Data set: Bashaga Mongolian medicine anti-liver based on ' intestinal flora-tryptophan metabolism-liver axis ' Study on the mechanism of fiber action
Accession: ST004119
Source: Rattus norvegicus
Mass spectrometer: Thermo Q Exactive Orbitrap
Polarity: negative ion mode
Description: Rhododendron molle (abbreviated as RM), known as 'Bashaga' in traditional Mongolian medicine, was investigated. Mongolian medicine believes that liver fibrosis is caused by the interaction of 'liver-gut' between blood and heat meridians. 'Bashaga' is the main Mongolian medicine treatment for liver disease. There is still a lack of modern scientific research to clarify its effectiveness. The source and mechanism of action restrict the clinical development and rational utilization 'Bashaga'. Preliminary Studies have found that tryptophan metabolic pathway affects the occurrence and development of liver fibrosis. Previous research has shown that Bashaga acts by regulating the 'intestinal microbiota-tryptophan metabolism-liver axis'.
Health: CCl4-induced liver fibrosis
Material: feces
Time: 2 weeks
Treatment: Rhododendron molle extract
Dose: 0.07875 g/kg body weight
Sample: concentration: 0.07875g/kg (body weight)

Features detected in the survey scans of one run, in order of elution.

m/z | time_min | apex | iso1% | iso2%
511.2729 | 10.51 | 3.6e4 | - | -
512.1356 | 10.55 | 3.1e5 | - | -
327.2329 | 10.55 | 2.3e5 | - | -
425.1639 | 10.55 | 1.7e5 | - | -
419.3170 | 10.55 | 1.2e5 | - | -
214.8587 | 10.55 | 1.2e5 | - | -
397.1685 | 10.55 | 1.0e5 | - | -
118.8983 | 10.55 | 9.4e4 | - | -
202.9056 | 10.55 | 8.7e4 | - | -
705.5296 | 10.55 | 8.1e4 | - | -
306.8231 | 10.55 | 6.9e4 | - | -
631.4899 | 10.55 | 6.2e4 | - | -
614.4996 | 10.55 | 5.8e4 | - | -
664.3598 | 10.55 | 4.9e4 | - | -
563.2674 | 10.55 | 4.2e4 | - | -
475.2519 | 10.58 | 1.6e5 | 31 | -
447.3480 | 10.58 | 1.2e5 | - | -
157.0108 | 10.58 | 9.6e4 | - | -
146.9265 | 10.58 | 7.7e4 | - | -
497.2570 | 10.58 | 6.5e4 | - | -
202.8566 | 10.58 | 6.0e4 | - | -
216.8798 | 10.58 | 5.3e4 | - | -
427.2981 | 10.62 | 5.3e5 | - | -
433.3319 | 10.62 | 2.3e5 | - | -
267.9279 | 10.62 | 2.1e5 | - | -
284.8411 | 10.62 | 2.0e5 | 31 | -
388.2858 | 10.62 | 1.7e5 | - | -
467.2833 | 10.62 | 1.1e5 | 21 | 19
778.5669 | 10.62 | 7.8e4 | - | -
370.9443 | 10.62 | 7.7e4 | - | -
337.2056 | 10.62 | 7.2e4 | - | -
174.0011 | 10.62 | 6.9e4 | - | -
323.8132 | 10.62 | 6.8e4 | - | -
102.9554 | 10.62 | 5.7e4 | - | -
401.9252 | 10.62 | 4.8e4 | - | -
302.9572 | 10.62 | 4.6e4 | - | -
700.9067 | 10.62 | 4.4e4 | - | -
157.9697 | 10.62 | 4.3e4 | - | -
198.9333 | 10.62 | 3.6e4 | - | -
601.4788 | 10.62 | 2.7e4 | - | -
493.2935 | 10.65 | 4.9e5 | 28 | -
381.1739 | 10.65 | 2.0e5 | - | -
383.1895 | 10.65 | 1.6e5 | - | -
438.1197 | 10.65 | 1.4e5 | - | -
663.3569 | 10.65 | 1.3e5 | - | -
590.4501 | 10.65 | 9.2e4 | - | -
221.0813 | 10.65 | 9.1e4 | - | -
495.3143 | 10.65 | 8.6e4 | - | -
511.3093 | 10.65 | 5.9e4 | - | -
411.3839 | 10.65 | 5.6e4 | - | -
369.1736 | 10.65 | 5.5e4 | - | -
611.4288 | 10.65 | 4.8e4 | - | -
227.9060 | 10.65 | 4.5e4 | - | -
200.8508 | 10.65 | 3.8e4 | - | -
575.4640 | 10.65 | 2.6e4 | - | -
354.3010 | 10.69 | 4.4e5 | - | -
101.9324 | 10.69 | 4.1e5 | - | -
355.3215 | 10.69 | 1.9e5 | 23 | -
356.1604 | 10.69 | 1.2e5 | - | -
253.1444 | 10.69 | 1.2e5 | - | -
198.8637 | 10.69 | 1.0e5 | - | -
321.0433 | 10.69 | 8.4e4 | - | -
295.9227 | 10.69 | 7.8e4 | - | -
255.9215 | 10.69 | 3.9e4 | - | -
382.1451 | 10.69 | 2.7e4 | - | -
348.2297 | 10.72 | 1.9e5 | - | -
441.2681 | 10.72 | 1.4e5 | - | -
429.1951 | 10.72 | 1.1e5 | - | -
238.8353 | 10.72 | 8.5e4 | - | -
286.8838 | 10.72 | 4.5e4 | - | -
236.9494 | 10.72 | 4.1e4 | - | -
130.0399 | 10.72 | 2.9e4 | - | -
138.0185 | 10.72 | 2.7e4 | - | -
488.1357 | 10.76 | 2.8e5 | 24 | -
117.9307 | 10.76 | 4.2e4 | - | -
117.0180 | 10.76 | 2.6e4 | - | -
401.1633 | 10.80 | 2.3e5 | - | -
115.9153 | 10.80 | 1.8e5 | - | -
352.2856 | 10.80 | 1.5e5 | - | -
699.3188 | 10.80 | 9.7e4 | - | -
389.3062 | 10.80 | 8.1e4 | - | -
197.9625 | 10.80 | 7.3e4 | - | -
443.2468 | 10.80 | 4.0e4 | - | -
363.9870 | 10.80 | 2.8e4 | - | -
461.3635 | 10.83 | 1.9e5 | - | -
223.8405 | 10.83 | 8.2e4 | - | -
355.3048 | 10.83 | 7.1e4 | - | -
339.1477 | 10.87 | 4.9e5 | - | -
386.2732 | 10.87 | 4.2e5 | - | -
492.2421 | 10.87 | 3.3e5 | - | -
383.1892 | 10.87 | 2.2e5 | - | -
454.2259 | 10.87 | 1.6e5 | - | -
471.3475 | 10.87 | 1.4e5 | - | -
539.3043 | 10.87 | 1.3e5 | - | -
265.9506 | 10.87 | 1.2e5 | - | -
333.9381 | 10.87 | 1.2e5 | - | -
571.2728 | 10.87 | 1.1e5 | - | -
356.0467 | 10.87 | 9.7e4 | - | -
481.2260 | 10.87 | 6.7e4 | - | -
149.0094 | 10.87 | 6.3e4 | - | -
